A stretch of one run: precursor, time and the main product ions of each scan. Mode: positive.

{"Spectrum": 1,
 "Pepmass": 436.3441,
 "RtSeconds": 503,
 "peaks": [[59.0649, 2], [71.0845, 1], [88.1124, 2], [149.0223, 54], [167.0347, 10], [261.0446, 6], [261.1443, 8], [279.1541, 8], [377.1237, 20], [391.2809, 73], [391.3043, 11], [395.1008, 7], [419.2961, 4], [436.3397, 100]]}

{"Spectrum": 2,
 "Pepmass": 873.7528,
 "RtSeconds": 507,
 "peaks": [[184.0724, 12], [814.5814, 2], [815.6989, 100], [873.7501, 25]]}

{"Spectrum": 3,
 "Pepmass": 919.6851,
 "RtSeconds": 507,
 "peaks": [[654.6113, 4], [778.6080, 14], [837.6802, 78], [919.6846, 100]]}

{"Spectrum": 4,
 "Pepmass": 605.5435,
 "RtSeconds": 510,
 "peaks": [[236.2372, 12], [237.2399, 6], [250.2523, 6], [252.2681, 9], [253.2693, 7], [264.2668, 100], [265.2709, 90], [267.2709, 4], [279.1119, 3], [282.2760, 13], [283.2800, 13], [335.1761, 4], [575.5868, 10], [587.5974, 34]]}

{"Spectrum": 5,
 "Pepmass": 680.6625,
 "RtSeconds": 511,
 "peaks": [[59.0630, 13], [381.2986, 1], [383.3159, 7], [407.3164, 10], [409.3322, 1], [495.2679, 5], [551.3282, 6], [575.5012, 11], [604.6035, 4], [607.3935, 9], [622.6145, 1], [663.4512, 35], [678.4968, 1], [680.6644, 100]]}

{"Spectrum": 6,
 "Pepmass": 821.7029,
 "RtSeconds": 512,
 "peaks": [[184.0733, 1], [638.5858, 2], [638.6373, 5], [762.6331, 17], [763.5966, 1], [763.6212, 1], [821.7021, 100]]}

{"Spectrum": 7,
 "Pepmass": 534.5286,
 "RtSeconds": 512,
 "peaks": [[55.0579, 1], [69.0723, 1], [252.2663, 3], [264.2678, 22], [270.2802, 1], [282.2784, 2], [294.2785, 4], [397.0299, 1], [439.1392, 1], [504.5230, 1], [516.5130, 15], [517.3342, 2], [532.8352, 1], [534.5222, 100]]}

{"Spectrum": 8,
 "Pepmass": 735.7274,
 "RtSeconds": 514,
 "peaks": [[88.1126, 15], [184.0712, 5], [262.2521, 2], [264.2510, 1], [282.2760, 2], [339.2878, 2], [610.2372, 1], [630.6157, 11], [648.6069, 2], [648.6326, 5], [717.5895, 1], [718.5202, 1], [718.5416, 1], [735.7312, 100]]}

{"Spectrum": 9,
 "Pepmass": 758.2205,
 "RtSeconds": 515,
 "peaks": [[147.0650, 1], [184.0718, 6], [207.0313, 1], [221.0828, 2], [266.9957, 1], [281.0490, 12], [295.0989, 1], [326.9625, 1], [341.0159, 5], [355.0692, 3], [415.0344, 3], [429.0879, 7], [503.1052, 11], [758.2169, 100]]}

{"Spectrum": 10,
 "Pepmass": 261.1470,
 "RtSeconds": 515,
 "peaks": [[98.9748, 100], [99.9774, 36], [139.9992, 43], [141.0042, 61], [141.0376, 22], [158.9968, 38], [159.0351, 8], [160.0155, 8], [160.0361, 46], [201.0609, 34]]}

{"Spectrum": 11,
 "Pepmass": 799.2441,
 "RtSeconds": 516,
 "peaks": [[59.0615, 4], [113.1292, 1], [149.0234, 3], [184.0706, 12], [391.2640, 1], [391.2873, 9], [392.2815, 2], [392.2971, 2], [671.5784, 3], [671.6187, 3], [740.4782, 4], [760.5739, 5], [782.5599, 6], [799.2477, 100]]}

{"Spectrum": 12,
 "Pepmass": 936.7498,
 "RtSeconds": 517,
 "peaks": [[184.0723, 4], [658.6077, 22], [792.6125, 1], [838.6823, 2], [851.6856, 4], [851.7134, 2], [878.6957, 100], [936.7388, 65]]}

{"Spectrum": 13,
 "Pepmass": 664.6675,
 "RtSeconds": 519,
 "peaks": [[59.0626, 7], [278.2832, 3], [279.2888, 7], [440.2017, 3], [495.2719, 4], [496.2670, 12], [551.3154, 3], [552.3276, 12], [608.3856, 10], [608.4079, 6], [628.6185, 3], [629.5355, 4], [646.6404, 39], [664.6653, 100]]}

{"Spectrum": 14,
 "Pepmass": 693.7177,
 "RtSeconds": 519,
 "peaks": [[88.1133, 20], [262.2468, 6], [301.1407, 8], [396.3566, 8], [413.2643, 13], [414.2704, 50], [415.2694, 26], [415.2963, 5], [606.6281, 9], [630.6221, 21], [648.6407, 11], [658.5957, 18], [676.6046, 6], [693.7195, 100]]}

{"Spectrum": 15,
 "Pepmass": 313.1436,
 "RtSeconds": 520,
 "peaks": [[59.0592, 4], [65.0422, 5], [88.1126, 4], [91.0547, 81], [121.0244, 2], [149.0221, 100], [183.0696, 3], [205.0836, 26], [212.1253, 8], [277.2179, 2], [281.2556, 2], [295.1942, 8], [296.2270, 5], [313.1406, 34]]}

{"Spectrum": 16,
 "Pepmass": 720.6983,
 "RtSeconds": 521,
 "peaks": [[59.0616, 5], [88.1109, 1], [184.0715, 3], [313.1534, 1], [327.2908, 1], [579.5285, 26], [619.5923, 1], [619.6202, 2], [644.6293, 3], [661.5400, 1], [662.6349, 1], [703.4589, 1], [703.7285, 1], [720.6899, 100]]}

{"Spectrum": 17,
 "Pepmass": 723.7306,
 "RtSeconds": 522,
 "peaks": [[59.0636, 1], [88.1125, 17], [264.2724, 2], [495.2568, 2], [551.3233, 1], [600.6126, 2], [607.3925, 2], [618.6147, 13], [624.6213, 1], [636.6271, 7], [663.4521, 8], [664.4529, 2], [706.4999, 1], [723.7296, 100]]}

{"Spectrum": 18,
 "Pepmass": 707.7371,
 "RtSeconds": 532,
 "peaks": [[88.1125, 21], [317.1076, 4], [429.2375, 21], [429.2607, 3], [523.4659, 7], [524.4702, 5], [602.6305, 3], [620.6376, 12], [630.5424, 6], [689.6711, 4], [690.5721, 4], [690.6058, 6], [690.6871, 4], [707.7410, 100]]}

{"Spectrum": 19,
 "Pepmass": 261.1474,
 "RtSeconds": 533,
 "peaks": [[98.9764, 100], [99.9810, 69], [113.0653, 11], [118.9710, 22], [141.0073, 18], [158.9961, 10], [159.0313, 39], [189.1297, 7], [201.0647, 7], [201.0731, 22], [244.1113, 32]]}

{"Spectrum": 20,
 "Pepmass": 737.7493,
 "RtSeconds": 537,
 "peaks": [[88.1131, 28], [264.2668, 3], [614.6213, 1], [632.6312, 19], [650.6390, 9], [702.5695, 1], [735.3917, 1], [737.7447, 100]]}

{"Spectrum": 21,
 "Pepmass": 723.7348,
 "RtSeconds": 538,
 "peaks": [[59.0615, 3], [74.0969, 10], [264.2667, 6], [495.2596, 2], [495.2750, 2], [551.3262, 4], [614.6223, 3], [632.6342, 36], [650.6379, 15], [663.4525, 37], [664.4506, 4], [706.4703, 3], [706.5016, 3], [723.7283, 100]]}

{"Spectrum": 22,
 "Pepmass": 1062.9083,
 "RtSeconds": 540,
 "peaks": [[413.2631, 9], [672.6200, 100], [1045.8413, 3]]}

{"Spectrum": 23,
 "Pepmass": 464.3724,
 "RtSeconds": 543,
 "peaks": [[74.0980, 62], [88.1122, 2], [149.0641, 1], [205.0814, 2], [292.2888, 2], [301.1381, 1], [343.0149, 5], [429.0789, 5], [429.3625, 3], [446.2271, 1], [447.1150, 5], [447.3444, 1], [447.3700, 11], [464.3749, 100]]}

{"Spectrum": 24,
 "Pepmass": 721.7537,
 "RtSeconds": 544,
 "peaks": [[59.0624, 9], [88.1132, 23], [184.0720, 3], [397.2714, 29], [423.3823, 2], [424.3883, 3], [451.2148, 4], [579.5142, 2], [580.5358, 16], [616.6369, 3], [634.6564, 13], [704.6557, 5], [719.2191, 5], [721.7570, 100]]}

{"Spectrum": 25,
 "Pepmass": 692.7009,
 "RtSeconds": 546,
 "peaks": [[59.0615, 2], [301.1411, 27], [302.1457, 17], [347.1793, 3], [348.1834, 2], [412.9600, 1], [413.2637, 64], [414.2670, 100], [577.5297, 1], [657.5555, 3], [674.6664, 2], [686.6352, 2], [686.6592, 2], [692.7027, 39]]}

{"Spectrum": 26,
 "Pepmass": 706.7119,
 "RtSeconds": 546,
 "peaks": [[184.0718, 11], [369.3571, 11], [407.3568, 14], [629.5511, 10], [647.5382, 19], [671.4088, 11], [671.5622, 6], [671.5952, 5], [688.7220, 8], [689.5464, 5], [689.6111, 14], [689.6836, 13], [689.7220, 22], [706.7057, 100]]}

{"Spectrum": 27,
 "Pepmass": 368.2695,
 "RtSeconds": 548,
 "peaks": [[60.0471, 1], [88.1128, 100], [89.1167, 47], [90.1168, 6], [101.0603, 2], [102.0940, 3], [102.1265, 2], [145.1033, 1], [159.1148, 1], [199.9648, 5], [323.3087, 3], [333.1949, 1], [351.2365, 1], [368.2670, 86]]}

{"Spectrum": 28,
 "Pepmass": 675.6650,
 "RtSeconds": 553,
 "peaks": [[360.3508, 37], [638.5834, 1], [640.6254, 100], [658.6373, 5], [675.6629, 13]]}

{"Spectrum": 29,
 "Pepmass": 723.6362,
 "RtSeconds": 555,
 "peaks": [[59.0628, 6], [88.1121, 1], [495.2672, 4], [551.3284, 7], [564.5051, 5], [607.3870, 12], [663.4530, 57], [664.6404, 2], [665.6555, 2], [680.6169, 3], [681.6158, 3], [688.6279, 3], [706.5010, 7], [723.6368, 100]]}

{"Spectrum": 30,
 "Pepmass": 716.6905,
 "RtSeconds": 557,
 "peaks": [[59.0626, 19], [716.6910, 100]]}

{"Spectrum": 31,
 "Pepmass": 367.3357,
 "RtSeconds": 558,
 "peaks": [[81.0721, 2], [88.1129, 100], [89.1161, 33], [109.1020, 2], [131.0853, 2], [133.1014, 3], [145.1007, 5], [147.1146, 2], [159.1148, 5], [187.1499, 1], [247.2412, 2], [280.0898, 2], [322.3082, 6], [367.3360, 95]]}

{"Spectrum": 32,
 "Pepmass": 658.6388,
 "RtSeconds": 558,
 "peaks": [[360.3522, 15], [640.6279, 100], [658.6456, 21]]}

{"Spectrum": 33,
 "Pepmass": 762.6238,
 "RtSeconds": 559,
 "peaks": [[184.0722, 14], [463.3752, 15], [465.3933, 37], [491.4109, 21], [517.4205, 9], [519.4440, 7], [545.4583, 10], [547.4707, 14], [573.4859, 15], [575.5024, 7], [601.5168, 14], [680.6207, 100], [702.6077, 7], [745.6302, 6]]}

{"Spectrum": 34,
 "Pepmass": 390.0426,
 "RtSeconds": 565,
 "peaks": [[57.0703, 5], [88.1160, 12], [112.0954, 7], [128.9503, 15], [149.0232, 32], [149.0371, 24], [349.0481, 25], [355.2350, 25], [355.2483, 12], [355.2962, 100]]}

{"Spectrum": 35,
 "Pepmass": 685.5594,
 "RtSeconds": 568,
 "peaks": [[317.2045, 5], [356.0689, 1], [369.3464, 3], [370.3546, 3], [370.3723, 1], [412.3569, 1], [467.4024, 3], [468.4110, 2], [625.3124, 1], [650.6096, 4], [667.6051, 3], [668.6011, 2], [683.4337, 3], [685.5515, 100]]}

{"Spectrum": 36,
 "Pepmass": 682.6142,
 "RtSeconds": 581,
 "peaks": [[161.1315, 3], [279.2362, 3], [297.2419, 12], [369.3507, 100], [409.3383, 2], [496.2712, 3], [553.3420, 2], [609.4039, 5], [647.6188, 3], [647.6509, 3], [665.4546, 15], [665.5846, 18], [665.6271, 4], [682.6133, 55]]}

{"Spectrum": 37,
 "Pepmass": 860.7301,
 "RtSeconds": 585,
 "peaks": [[313.2708, 2], [339.2884, 1], [547.4638, 1], [549.4829, 55], [551.4993, 21], [573.4885, 2], [575.4988, 5], [577.5131, 18], [587.4608, 4], [589.4715, 1], [603.5243, 1], [825.6832, 2], [843.6988, 18], [860.7253, 100]]}

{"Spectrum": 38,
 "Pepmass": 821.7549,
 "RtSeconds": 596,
 "peaks": [[521.4468, 47], [522.4561, 86], [523.4603, 100], [524.4613, 77], [547.4621, 45], [548.4677, 61], [549.4747, 57], [550.4787, 55], [575.4932, 64], [576.4942, 69], [577.5047, 33], [603.5181, 29], [604.5234, 37], [804.6956, 37]]}

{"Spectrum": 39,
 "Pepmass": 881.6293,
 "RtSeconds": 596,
 "peaks": [[149.1332, 6], [197.0800, 81], [198.0835, 16], [237.1118, 7], [535.4743, 11], [536.4736, 16], [560.4756, 6], [562.5010, 4], [624.5086, 4], [823.6753, 56], [846.6791, 9], [863.7887, 7], [864.6945, 100], [881.6264, 56]]}

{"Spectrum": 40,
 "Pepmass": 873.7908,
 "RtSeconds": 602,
 "peaks": [[572.4728, 10], [573.4800, 30], [574.4877, 66], [575.4930, 93], [576.4978, 89], [577.5077, 45], [578.5121, 34], [598.4904, 15], [599.4933, 35], [600.5009, 52], [601.5086, 59], [602.5123, 53], [838.7250, 12], [856.7349, 100]]}

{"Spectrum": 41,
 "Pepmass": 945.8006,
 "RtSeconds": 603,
 "peaks": [[203.1776, 6], [269.2242, 7], [313.2723, 19], [314.2745, 8], [598.4837, 9], [599.5009, 64], [600.5030, 98], [623.5051, 54], [624.5035, 100], [626.5206, 15], [671.4980, 12], [672.5030, 31], [928.7438, 53], [942.7524, 8]]}

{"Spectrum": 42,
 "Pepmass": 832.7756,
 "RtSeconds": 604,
 "peaks": [[533.4539, 21], [535.4707, 100], [537.4839, 13], [547.4710, 35], [549.4861, 10], [550.5525, 5], [559.4709, 29], [561.4864, 67], [563.4963, 6], [573.4866, 67], [575.5001, 24], [587.5024, 35], [601.5172, 11], [815.7098, 21]]}

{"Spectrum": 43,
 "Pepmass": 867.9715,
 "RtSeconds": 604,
 "peaks": [[88.1128, 30], [89.1165, 20], [523.4833, 22], [552.5037, 15], [563.8071, 21], [564.8079, 18], [565.8013, 15], [578.5214, 75], [579.5283, 100], [580.5307, 88], [594.5301, 19], [597.5078, 17], [850.7585, 32], [865.0516, 21]]}

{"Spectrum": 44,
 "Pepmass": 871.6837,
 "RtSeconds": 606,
 "peaks": [[549.4873, 34], [550.4906, 50], [572.4750, 27], [573.4867, 43], [574.4897, 68], [575.5021, 66], [576.5050, 97], [577.5185, 16], [578.5209, 28], [597.4870, 49], [598.4902, 86], [600.5056, 34], [836.7195, 18], [854.7294, 100]]}

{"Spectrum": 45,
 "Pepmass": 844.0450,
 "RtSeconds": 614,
 "peaks": [[184.0753, 68], [252.2704, 13], [571.4598, 80], [577.5287, 100], [601.5312, 20], [825.8598, 96], [826.6529, 72]]}

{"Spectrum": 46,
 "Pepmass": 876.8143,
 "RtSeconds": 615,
 "peaks": [[575.4970, 22], [576.5027, 49], [577.5093, 82], [578.5140, 100], [579.5159, 60], [580.5279, 14], [581.5331, 8], [600.5071, 18], [601.5082, 45], [602.5125, 66], [603.5168, 57], [604.5256, 17], [605.5327, 9], [859.7567, 74]]}

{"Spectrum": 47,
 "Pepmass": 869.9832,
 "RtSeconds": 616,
 "peaks": [[184.0756, 29], [265.2695, 35], [547.4715, 28], [549.4729, 45], [552.5170, 25], [553.5050, 28], [574.4791, 74], [577.4998, 29], [597.4919, 26], [782.5435, 100], [782.5853, 53], [811.5801, 95], [851.8552, 31], [852.7133, 42]]}

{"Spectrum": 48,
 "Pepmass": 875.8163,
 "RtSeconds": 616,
 "peaks": [[574.4891, 23], [575.4949, 55], [576.5025, 84], [577.5094, 100], [578.5140, 97], [579.5248, 47], [580.5278, 34], [600.5055, 44], [601.5101, 88], [602.5129, 85], [603.5240, 18], [604.5280, 17], [840.7457, 13], [858.7537, 94]]}

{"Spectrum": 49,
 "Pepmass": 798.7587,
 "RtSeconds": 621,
 "peaks": [[184.0694, 1], [239.2396, 2], [391.2808, 2], [495.4404, 1], [496.4417, 5], [497.4449, 3], [523.4688, 29], [524.4737, 95], [525.4743, 100], [551.5020, 11], [552.5060, 40], [553.5104, 52], [580.5605, 2], [581.5337, 2]]}

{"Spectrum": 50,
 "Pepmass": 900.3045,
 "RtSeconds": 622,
 "peaks": [[287.2362, 8], [576.5052, 9], [577.5177, 51], [578.5218, 100], [579.5255, 33], [599.5010, 12], [600.5063, 26], [601.5146, 21], [603.5300, 8], [625.5184, 12], [626.5217, 34], [627.5254, 14], [882.7590, 23], [883.7656, 22]]}

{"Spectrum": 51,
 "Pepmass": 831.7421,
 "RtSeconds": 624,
 "peaks": [[184.0795, 1], [263.2394, 1], [313.2798, 3], [501.4533, 1], [549.4868, 18], [550.0344, 1], [551.4996, 28], [575.4983, 34], [577.5231, 17], [603.5344, 6], [813.6650, 1], [813.7291, 5], [813.7625, 1], [831.7322, 100]]}

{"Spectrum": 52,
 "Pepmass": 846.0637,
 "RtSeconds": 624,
 "peaks": [[184.0699, 27], [266.2627, 32], [546.5643, 46], [547.4567, 63], [547.4825, 40], [549.4850, 63], [573.4888, 70], [574.4874, 59], [575.5023, 100], [575.5197, 35], [601.5336, 60], [758.5261, 54], [758.5759, 74], [843.0619, 28]]}

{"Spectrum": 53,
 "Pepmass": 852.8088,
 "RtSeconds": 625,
 "peaks": [[550.4890, 9], [551.4932, 26], [552.4992, 44], [553.5026, 40], [554.5105, 36], [555.5144, 20], [575.5125, 6], [576.5011, 23], [577.5071, 69], [578.5126, 100], [579.5131, 76], [580.5291, 19], [581.5323, 13], [606.5378, 5]]}

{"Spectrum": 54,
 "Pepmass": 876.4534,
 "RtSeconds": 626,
 "peaks": [[263.2379, 4], [575.5039, 52], [576.5070, 89], [577.5131, 69], [578.5217, 85], [579.5255, 41], [601.5198, 49], [602.5226, 100], [603.5261, 49], [604.5392, 11], [605.5421, 6], [841.7565, 3], [858.7654, 13], [859.7683, 19]]}

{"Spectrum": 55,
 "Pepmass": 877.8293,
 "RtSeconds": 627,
 "peaks": [[575.5038, 15], [576.5074, 56], [577.5109, 92], [578.5168, 100], [579.5250, 81], [580.5284, 64], [601.5177, 11], [602.5228, 54], [603.5261, 95], [604.5292, 83], [605.5389, 8], [606.5441, 8], [842.7540, 6], [860.7692, 33]]}

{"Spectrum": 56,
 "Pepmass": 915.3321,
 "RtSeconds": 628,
 "peaks": [[59.0630, 1], [609.8646, 6], [610.8714, 56], [611.8782, 58], [612.8840, 39], [613.8906, 16], [614.8923, 2], [896.8723, 1], [912.4131, 1], [915.3312, 100]]}

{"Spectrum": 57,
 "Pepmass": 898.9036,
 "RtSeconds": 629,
 "peaks": [[287.2386, 9], [313.2674, 12], [339.2872, 8], [551.5037, 89], [575.5034, 19], [577.5174, 100], [579.5348, 10], [597.4932, 7], [599.5012, 79], [601.5187, 79], [603.5342, 19], [625.5186, 73], [863.7620, 7], [881.7604, 73]]}

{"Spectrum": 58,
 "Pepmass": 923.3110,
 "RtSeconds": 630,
 "peaks": [[613.8937, 1], [634.8687, 1], [923.3101, 100]]}

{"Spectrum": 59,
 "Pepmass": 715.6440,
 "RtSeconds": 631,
 "peaks": [[135.1157, 1], [147.1157, 2], [161.1315, 2], [175.1470, 1], [189.1628, 1], [203.1794, 1], [233.2247, 1], [243.2101, 2], [257.2261, 1], [259.2410, 1], [287.2740, 1], [369.3517, 83], [370.3557, 100], [698.5940, 4]]}

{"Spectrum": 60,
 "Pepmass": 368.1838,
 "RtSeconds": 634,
 "peaks": [[88.1130, 100], [89.1151, 40], [90.1181, 12], [102.1232, 4], [147.1201, 16], [159.1218, 18], [160.1188, 9], [199.9661, 11], [214.1633, 7], [228.1794, 8], [242.2010, 10], [243.2081, 4], [256.2106, 12], [368.1788, 5]]}

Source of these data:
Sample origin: Homo sapiens
This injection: method: positive mode QTOF; treatment: subcutaneous leptin; clinical group: fatty liver disease (NAFLD); time: 12 months; material: serum
Study: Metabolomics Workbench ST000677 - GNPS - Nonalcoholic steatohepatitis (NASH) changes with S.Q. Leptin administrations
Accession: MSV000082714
